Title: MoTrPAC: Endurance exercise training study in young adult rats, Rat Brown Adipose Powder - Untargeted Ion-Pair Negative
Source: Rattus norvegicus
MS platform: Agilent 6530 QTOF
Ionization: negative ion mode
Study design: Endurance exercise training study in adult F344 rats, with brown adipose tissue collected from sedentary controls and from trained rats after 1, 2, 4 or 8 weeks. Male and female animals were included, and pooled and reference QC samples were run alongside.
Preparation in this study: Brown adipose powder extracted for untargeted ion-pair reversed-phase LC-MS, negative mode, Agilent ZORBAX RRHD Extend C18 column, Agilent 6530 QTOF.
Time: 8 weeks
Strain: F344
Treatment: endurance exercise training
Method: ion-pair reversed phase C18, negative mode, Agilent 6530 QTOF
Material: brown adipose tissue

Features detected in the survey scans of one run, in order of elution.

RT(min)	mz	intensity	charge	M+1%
13.70	650.024	2.9e3	-	-
13.70	658.038	2.9e3	-	-
13.70	810.052	2.5e3	-	-
13.70	612.026	2.3e3	-	-
13.72	673.026	3.9e3	-	-
13.72	730.043	3.1e3	-	-
13.72	742.043	3.1e3	-	-
13.72	854.053	2.5e3	-	-
13.74	953.043	4.4e3	-	-
13.74	280.159	4.2e3	-	-
13.74	571.009	3.5e3	1	51
13.74	581.012	3.4e3	-	-
13.74	500.251	2.9e3	-	-
13.75	537.343	1.1e4	1	42
13.75	583.012	4.2e3	-	-
13.75	743.034	4.0e3	-	-
13.75	740.047	3.7e3	-	-
13.75	793.041	3.2e3	-	-
13.75	638.021	2.9e3	-	-
13.75	746.044	2.7e3	-	-
13.75	654.032	2.5e3	-	-
13.77	231.943	7.6e3	-	-
13.77	868.063	5.1e3	-	-
13.77	63.993	5.0e3	-	-
13.77	627.017	4.3e3	-	-
13.77	625.023	3.8e3	-	-
13.77	714.036	3.5e3	-	-
13.77	602.012	2.8e3	-	-
13.77	577.013	2.7e3	-	-
13.77	826.038	2.6e3	-	-
13.77	818.056	2.4e3	-	-
13.77	796.043	2.4e3	-	-
13.79	838.542	1.0e4	1	65
13.79	515.313	6.6e3	1	28
13.79	525.343	5.7e3	1	33
13.79	621.361	5.7e3	-	-
13.79	141.017	5.3e3	-	-
13.79	796.495	5.3e3	1	75
13.79	782.479	4.5e3	1	52
13.79	445.303	3.3e3	-	-
13.79	664.027	3.0e3	-	-
13.79	806.057	2.7e3	-	-
13.79	62.986	2.6e3	-	-
13.80	712.411	3.1e3	-	-
13.80	680.030	2.9e3	-	-
13.80	836.060	2.5e3	-	-
13.80	670.029	2.4e3	-	-
13.80	784.054	2.4e3	-	-
13.82	323.185	3.6e3	-	-
13.82	631.014	3.4e3	-	-
13.82	635.010	3.3e3	-	-
13.82	563.006	2.9e3	-	-
13.82	352.245	2.3e3	-	-
13.84	964.267	3.9e3	-	-
13.84	663.020	3.2e3	-	-
13.87	496.304	6.8e3	-	-
13.87	1123.004	4.4e3	-	-
13.87	669.019	3.5e3	-	-
13.87	716.037	2.5e3	-	-
13.89	472.254	2.5e3	-	-
13.89	1103.056	2.5e3	-	-
13.90	1038.019	4.4e3	1	58
13.90	737.037	2.6e3	-	-
13.92	1081.716	1.1e4	-	-
13.92	475.284	7.6e3	-	-
13.92	426.261	4.3e3	-	-
13.92	538.280	3.3e3	-	-
13.94	473.219	4.1e3	1	39
13.94	467.286	2.9e3	-	-
13.94	1161.056	2.6e3	-	-
13.95	471.263	5.7e3	-	-
13.95	1153.057	2.7e3	-	-
13.95	1143.054	2.5e3	-	-
13.95	1189.056	2.5e3	-	-
13.97	468.260	6.1e3	-	-
14.04	132.918	5.2e3	-	-
14.04	536.259	3.6e3	-	-
14.04	1066.993	3.5e3	-	-
14.04	473.198	3.4e3	-	-
14.04	1047.004	2.5e3	-	-
14.05	316.907	9.5e3	-	-
14.05	171.132	3.6e3	-	-
14.05	1085.010	3.3e3	1	52
14.05	1131.010	3.0e3	-	-
14.05	1057.009	2.8e3	-	-
14.05	1145.016	2.8e3	-	-
14.05	1063.009	2.7e3	-	-
14.05	539.264	2.7e3	-	-
14.05	1124.155	2.5e3	-	-
14.09	1053.007	3.1e3	-	-
14.09	1177.012	2.9e3	-	-
14.09	1024.995	2.9e3	-	-
14.09	1012.998	2.7e3	-	-
14.09	987.006	2.4e3	1	67
14.10	231.934	7.2e3	-	-
14.10	868.023	5.5e3	-	-
14.10	1161.008	3.1e3	-	-
14.10	1044.998	3.0e3	-	-
14.10	972.990	2.7e3	-	-
14.10	1020.998	2.4e3	-	-
14.12	512.260	1.1e4	-	-
14.12	1189.001	3.8e3	-	-
14.12	1152.999	3.6e3	-	-
14.12	1129.000	3.5e3	-	-
14.12	1010.993	3.3e3	-	-
14.12	402.281	3.2e3	-	-
14.12	1174.022	2.6e3	-	-
14.12	1041.999	2.6e3	-	-
14.12	959.101	2.5e3	-	-
14.12	341.162	2.4e3	-	-
14.14	534.239	6.5e3	1	29
14.14	446.290	3.6e3	-	-
14.14	1070.997	3.6e3	-	-
14.14	115.917	3.5e3	-	-
14.14	1140.999	3.4e3	-	-
14.14	1197.003	3.3e3	-	-
14.14	449.312	3.3e3	-	-
14.14	1069.001	3.3e3	-	-
14.14	1075.004	2.9e3	-	-
14.14	704.185	2.8e3	-	-
14.14	970.991	2.6e3	-	-
14.14	789.158	2.4e3	-	-
14.15	1149.001	3.8e3	-	-
14.15	1105.004	3.7e3	-	-
14.15	1181.001	3.6e3	-	-
14.15	1195.003	3.5e3	-	-
14.15	467.265	3.5e3	-	-
14.15	1126.999	3.4e3	-	-
14.15	1078.997	3.3e3	-	-
14.15	472.239	3.3e3	-	-
14.15	1022.993	3.2e3	-	-
14.15	998.993	2.5e3	-	-
14.15	1138.020	2.5e3	-	-
14.17	1081.668	1.1e4	1	11
14.17	1062.990	3.8e3	-	-
14.17	1044.990	3.7e3	-	-
14.17	494.273	2.9e3	-	-
14.17	1000.988	2.5e3	-	-
14.19	1116.995	4.1e3	-	-
14.19	1098.996	3.6e3	-	-
14.19	1096.996	3.6e3	-	-
14.19	1124.997	3.4e3	-	-
14.19	1169.004	3.4e3	-	-
14.19	1036.997	3.2e3	-	-
14.19	1002.995	3.0e3	-	-
14.19	825.984	2.7e3	-	-
14.19	966.994	2.4e3	-	-
14.19	918.989	2.4e3	-	-
14.20	1122.973	5.3e3	-	-
14.20	1154.999	4.1e3	-	-
14.20	1142.998	3.8e3	-	-
14.20	1016.251	3.7e3	1	43
14.20	1160.990	3.6e3	-	-
14.20	1064.993	3.5e3	-	-
14.20	1090.997	3.5e3	-	-
14.20	1183.003	3.5e3	1	82
14.20	1086.997	3.5e3	-	-
14.20	1014.992	3.5e3	-	-
14.20	1056.994	3.3e3	-	-
14.20	1177.000	3.3e3	-	-
14.20	1032.991	3.3e3	-	-
14.20	1048.997	3.0e3	-	-
14.20	973.995	2.7e3	-	-
14.20	295.123	2.5e3	-	-
14.22	1166.641	8.8e3	-	-
14.22	283.124	4.6e3	-	-
14.22	1146.999	4.2e3	-	-
14.22	1054.997	4.0e3	-	-
14.22	1193.002	3.7e3	-	-
14.22	1114.996	3.7e3	-	-
14.22	1108.998	3.7e3	-	-
14.22	694.925	3.6e3	-	-
14.22	1100.999	3.5e3	-	-
14.22	1132.996	3.3e3	-	-
14.22	1058.987	3.3e3	-	-
14.22	1012.986	3.3e3	-	-
14.22	992.991	2.5e3	-	-
14.22	948.990	2.5e3	-	-
14.24	564.270	1.2e4	1	34
14.24	952.998	5.6e3	-	-
14.24	553.277	4.8e3	1	53
14.24	1151.003	4.3e3	1	81
14.24	1187.001	4.2e3	-	-
14.24	1092.999	4.1e3	-	-
14.24	1130.996	3.7e3	-	-
14.24	1179.004	3.7e3	-	-
14.24	1118.998	3.7e3	-	-
14.24	1159.000	3.6e3	-	-
14.24	1060.995	3.6e3	-	-
14.24	1167.001	3.6e3	-	-
14.24	1050.992	3.6e3	-	-
14.24	1084.995	3.5e3	-	-
14.24	1094.996	3.4e3	-	-
14.24	1112.999	3.3e3	-	-
14.24	1034.988	3.1e3	-	-
14.24	1020.995	2.8e3	-	-
14.24	1006.992	2.8e3	-	-
14.24	962.988	2.8e3	-	-
14.24	976.989	2.5e3	-	-
14.24	1096.021	2.5e3	-	-
